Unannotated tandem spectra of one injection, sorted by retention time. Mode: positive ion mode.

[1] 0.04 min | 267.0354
Peak m/z, RelativeIntensity
73.0474, 1.00
91.0578, 0.87
211.0262, 0.06
225.0424, 0.07
227.0219, 0.09
229.0014, 0.33
240.9466, 0.04
247.0122, 0.05
248.9887, 0.05
250.9680, 0.04
251.0034, 0.10
252.9831, 0.26
265.0197, 0.22
267.0348, 0.20

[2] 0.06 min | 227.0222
Peak m/z, RelativeIntensity
51.9485, 0.63
57.0706, 0.73
69.0705, 1.00
83.0861, 0.72

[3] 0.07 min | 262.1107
Peak m/z, RelativeIntensity
73.0474, 0.46
91.0579, 0.47
116.0529, 0.04
217.9057, 0.16
221.0839, 0.10
239.0949, 1.00

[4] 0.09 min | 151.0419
Peak m/z, RelativeIntensity
67.0546, 0.29
73.0472, 0.41
75.0265, 0.73
75.0442, 0.65
81.0705, 0.60
82.0535, 0.35
91.0577, 0.63
93.0543, 0.51
95.0858, 0.82
100.9357, 0.45
105.0698, 0.47
109.0648, 0.42
109.1013, 0.59
123.0807, 0.34
151.0413, 1.00

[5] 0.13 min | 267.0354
Peak m/z, RelativeIntensity
73.0474, 1.00
91.0578, 0.92
211.0271, 0.05
225.0430, 0.06
227.0220, 0.11
229.0014, 0.34
240.9478, 0.05
247.0126, 0.05
248.9902, 0.04
251.0039, 0.08
252.9833, 0.24
265.0195, 0.21
267.0352, 0.22

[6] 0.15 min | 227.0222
Peak m/z, RelativeIntensity
69.0705, 1.00
110.1130, 0.72
132.1441, 0.75
182.0933, 0.72
204.2097, 0.65

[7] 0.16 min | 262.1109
Peak m/z, RelativeIntensity
73.0474, 0.57
91.0579, 0.56
99.1160, 0.03
119.0634, 0.04
154.9925, 0.03
200.8191, 0.03
219.7606, 0.13
221.0839, 0.14
239.0949, 1.00

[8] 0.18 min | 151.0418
Peak m/z, RelativeIntensity
52.9413, 0.15
67.0552, 0.29
69.0583, 0.21
73.0476, 0.23
75.0444, 0.19
77.0237, 0.19
81.0706, 0.37
91.0578, 0.23
93.0548, 0.34
95.0861, 0.36
100.9360, 0.49
105.0704, 0.24
109.0654, 0.30
109.1012, 0.31
123.0803, 0.37
151.0417, 1.00

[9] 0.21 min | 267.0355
Peak m/z, RelativeIntensity
73.0474, 1.00
91.0579, 0.90
114.0736, 0.03
211.0270, 0.06
225.0427, 0.06
227.0223, 0.11
229.0016, 0.38
240.9472, 0.04
247.0126, 0.04
248.9889, 0.05
250.9713, 0.03
251.0053, 0.08
252.9829, 0.26
265.0195, 0.23
267.0354, 0.22

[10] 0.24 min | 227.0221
Peak m/z, RelativeIntensity
50.3207, 0.29
76.5790, 0.29
82.2102, 0.30
84.8334, 0.28
88.0527, 0.27
91.1641, 0.28
123.2791, 0.27
162.3117, 0.29
169.3742, 0.28
218.5730, 1.00

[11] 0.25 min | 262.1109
Peak m/z, RelativeIntensity
73.0474, 0.41
91.0579, 0.42
217.9244, 0.11
221.0849, 0.06
239.0950, 1.00

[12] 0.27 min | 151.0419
Peak m/z, RelativeIntensity
69.0456, 0.21
73.0474, 0.38
75.0267, 0.23
75.0442, 0.38
81.0703, 0.21
91.0582, 0.46
93.0548, 0.42
95.0863, 0.61
100.9362, 0.64
102.9809, 0.17
109.1016, 0.30
123.0806, 0.29
123.1164, 0.24
151.0422, 1.00

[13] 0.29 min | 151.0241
Peak m/z, RelativeIntensity
55.9349, 0.16
67.0549, 0.25
73.0480, 0.17
89.9403, 0.21
95.0492, 0.22
95.0858, 0.45
100.0251, 0.26
107.0856, 0.20
117.9666, 0.40
122.9686, 0.20
123.0810, 0.22
123.9646, 0.31
128.0197, 0.39
140.9827, 0.19
146.0300, 0.25
151.0244, 1.00

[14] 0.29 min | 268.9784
Peak m/z, RelativeIntensity
93.0012, 0.03
133.8768, 0.03
139.1782, 0.04
189.8265, 0.04
217.8909, 0.04
224.2487, 0.04
245.8853, 0.06
268.9781, 1.00

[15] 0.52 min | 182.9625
Peak m/z, RelativeIntensity
56.9430, 0.07
57.0706, 0.05
71.0502, 0.04
72.9378, 0.10
81.0703, 0.13
90.9478, 0.05
95.0863, 0.10
97.9692, 0.05
98.9783, 0.09
102.9484, 0.07
104.0198, 0.08
105.0338, 0.08
113.9640, 0.40
116.0021, 0.04
116.9885, 0.20
126.9725, 0.05
131.9742, 0.19
132.0509, 0.09
132.9591, 0.06
134.9990, 0.57
141.9588, 0.07
141.9779, 0.06
144.9835, 0.10
153.0094, 0.31
155.9747, 0.21
159.9687, 0.09
160.0457, 0.12
160.0639, 0.08
160.0821, 0.17
162.9939, 1.00
172.9787, 0.10
177.9564, 0.11
178.0574, 0.04
178.0747, 0.12
178.0914, 0.06

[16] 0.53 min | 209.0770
Peak m/z, RelativeIntensity
68.0500, 0.05
88.8602, 0.03
140.0569, 0.05
158.0664, 0.42
168.0505, 0.05
176.0768, 0.23
186.0612, 1.00
201.7962, 0.04
204.0715, 0.17
209.0775, 0.06

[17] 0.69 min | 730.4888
Peak m/z, RelativeIntensity
74.0970, 1.00
147.1856, 0.15
183.1624, 0.86
185.1597, 0.17
292.2288, 0.04

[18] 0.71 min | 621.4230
Peak m/z, RelativeIntensity
74.0970, 1.00
147.1858, 0.10
183.1624, 0.51
185.1590, 0.11

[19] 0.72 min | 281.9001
Peak m/z, RelativeIntensity
61.0113, 0.11
62.9904, 0.07
78.0140, 0.99
186.9277, 0.05
203.8865, 0.05
216.9892, 0.07
221.8968, 1.00
221.9542, 0.08
244.9131, 0.04
281.8999, 0.05

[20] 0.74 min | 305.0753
Peak m/z, RelativeIntensity
105.9798, 0.08
114.9802, 0.07
128.9956, 0.08
131.9957, 0.09
132.9905, 0.25
133.9749, 0.08
144.9901, 0.07
147.0064, 0.15
156.9906, 0.20
157.0262, 0.09
158.0106, 0.09
159.0064, 0.81
159.9898, 0.10
160.9855, 0.08
172.9854, 0.09
173.0219, 0.18
175.0013, 0.62
176.0332, 0.38
177.0169, 1.00
183.0063, 0.06
187.0116, 0.07
188.0329, 0.08
189.9884, 0.15
190.9967, 0.27
201.0156, 0.24
202.9967, 0.30
216.8909, 0.11
218.0439, 0.41
219.0276, 0.12
220.0223, 0.33
221.2334, 0.08
229.0120, 0.41
234.0134, 0.11
244.8857, 0.14
262.0320, 0.10
305.0754, 0.33

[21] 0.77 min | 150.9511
Peak m/z, RelativeIntensity
61.0113, 0.52
70.9585, 0.03
72.9378, 0.11
73.0474, 0.70
90.9481, 0.06
91.0579, 1.00
100.0098, 0.03
102.9302, 0.04
105.9173, 0.04
106.0654, 0.04
108.0169, 0.03
109.0152, 0.11
114.0735, 0.03
120.9407, 0.15
135.9279, 0.08
138.9512, 0.13
150.9514, 0.15

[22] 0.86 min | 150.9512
Peak m/z, RelativeIntensity
61.0114, 0.72
72.9377, 0.21
73.0474, 0.69
75.0267, 0.03
90.9481, 0.09
91.0579, 1.00
100.0247, 0.04
102.9303, 0.06
105.9174, 0.07
114.0741, 0.04
117.9174, 0.06
120.9408, 0.26
128.0193, 0.09
135.9278, 0.10
138.9514, 0.17
150.9512, 0.21

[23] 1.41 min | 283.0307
Peak m/z, RelativeIntensity
62.0146, 0.09
89.0600, 0.10
200.9440, 0.09
267.0002, 0.16
268.9790, 1.00
269.8410, 0.10

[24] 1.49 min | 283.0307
Peak m/z, RelativeIntensity
89.0602, 0.30
97.0895, 0.08
115.8745, 0.08
224.2515, 0.09
266.9979, 0.16
268.9783, 1.00

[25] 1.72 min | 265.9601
Peak m/z, RelativeIntensity
83.9372, 0.04
224.2607, 0.05
224.9338, 0.05
236.8345, 0.05
242.9176, 0.06
242.9440, 1.00
256.9596, 0.04
260.9547, 0.30
265.9600, 0.20

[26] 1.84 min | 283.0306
Peak m/z, RelativeIntensity
58.8899, 0.08
89.0604, 0.44
103.0831, 0.08
266.9987, 0.12
268.9782, 1.00

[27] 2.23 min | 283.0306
Peak m/z, RelativeIntensity
89.0603, 1.00
133.0860, 0.24
215.7575, 0.11
268.9783, 0.77

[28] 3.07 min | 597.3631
Peak m/z, RelativeIntensity
60.9507, 0.05
74.0971, 1.00
152.1466, 0.05
166.8149, 0.06
301.3351, 0.05
303.3196, 0.06
304.2541, 0.05
371.2272, 0.09
444.3164, 0.12
504.8965, 0.05

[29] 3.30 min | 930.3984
Peak m/z, RelativeIntensity
83.8676, 0.04
186.0499, 0.22
212.0298, 0.30
220.0909, 0.08
220.1139, 0.08
230.0402, 0.59
303.3236, 0.06
340.1133, 1.00
425.4439, 0.04
442.8424, 0.04

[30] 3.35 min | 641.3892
Peak m/z, RelativeIntensity
57.0706, 0.06
74.0970, 1.00
89.0599, 0.05
216.9559, 0.18
303.3158, 0.03
303.3471, 0.03
415.2581, 0.12
488.3438, 0.14

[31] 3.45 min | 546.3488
Peak m/z, RelativeIntensity
57.0707, 0.05
74.0970, 1.00
199.9960, 0.06
212.0436, 0.05
303.3237, 0.11
513.5621, 0.05

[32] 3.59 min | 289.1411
Peak m/z, RelativeIntensity
90.9775, 0.06
231.2077, 0.06
237.9087, 0.07
289.1408, 1.00

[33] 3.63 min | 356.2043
Peak m/z, RelativeIntensity
144.0808, 0.66
145.0842, 0.56
212.1281, 0.22
213.1314, 0.24
224.1283, 0.03
225.1314, 0.05
356.2045, 1.00

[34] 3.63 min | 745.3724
Peak m/z, RelativeIntensity
144.0809, 0.31
212.1282, 0.17
355.2014, 1.00

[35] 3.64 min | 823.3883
Peak m/z, RelativeIntensity
144.0810, 0.24
212.1284, 0.12
355.2016, 1.00

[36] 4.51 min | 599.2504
Peak m/z, RelativeIntensity
136.1597, 0.05
217.1536, 0.30
261.1375, 0.09
303.3155, 0.07
305.1290, 0.11
331.1423, 0.08
332.1550, 0.07
394.1506, 0.04
406.1519, 0.08
466.1760, 0.20
507.8617, 0.04
555.2195, 0.20
599.2504, 1.00

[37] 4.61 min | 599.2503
Peak m/z, RelativeIntensity
86.0174, 0.04
217.2380, 0.16
217.2635, 0.07
234.1255, 0.04
288.1012, 0.04
303.3412, 0.05
331.1422, 0.05
406.1585, 0.06
438.1820, 0.04
466.1749, 0.21
471.1764, 0.07
555.2252, 0.21
581.2387, 0.05
599.2492, 1.00

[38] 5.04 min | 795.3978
Peak m/z, RelativeIntensity
81.0007, 0.06
288.8399, 0.07
339.1693, 0.08
436.2371, 0.07
704.3549, 0.10
721.3591, 0.07
735.3696, 0.09
795.3958, 1.00

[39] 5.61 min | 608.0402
Peak m/z, RelativeIntensity
216.8223, 0.09
216.8481, 0.03
234.9701, 0.05
268.9896, 0.04
288.9785, 0.04
298.9988, 0.10
311.0000, 0.86
312.9790, 0.39
326.9949, 1.00
330.9899, 0.75
340.9755, 0.03
354.0036, 0.04
354.9898, 0.95
358.9849, 0.08

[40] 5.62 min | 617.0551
Peak m/z, RelativeIntensity
218.8089, 0.08
303.3240, 0.04
307.0082, 0.36
319.0105, 0.04
335.0027, 0.16
337.0186, 0.25
352.9639, 0.05
353.0137, 1.00
362.9981, 0.38
366.9932, 0.03
381.0083, 0.47
404.0278, 0.04

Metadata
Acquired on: Q Exactive HF
Preparation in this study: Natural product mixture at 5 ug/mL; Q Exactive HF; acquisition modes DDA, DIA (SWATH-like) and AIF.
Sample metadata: material: mixture of natural product standards; run type: standard; method: data-dependent acquisition (DDA), Q Exactive HF; dose: 5 ug/mL
Data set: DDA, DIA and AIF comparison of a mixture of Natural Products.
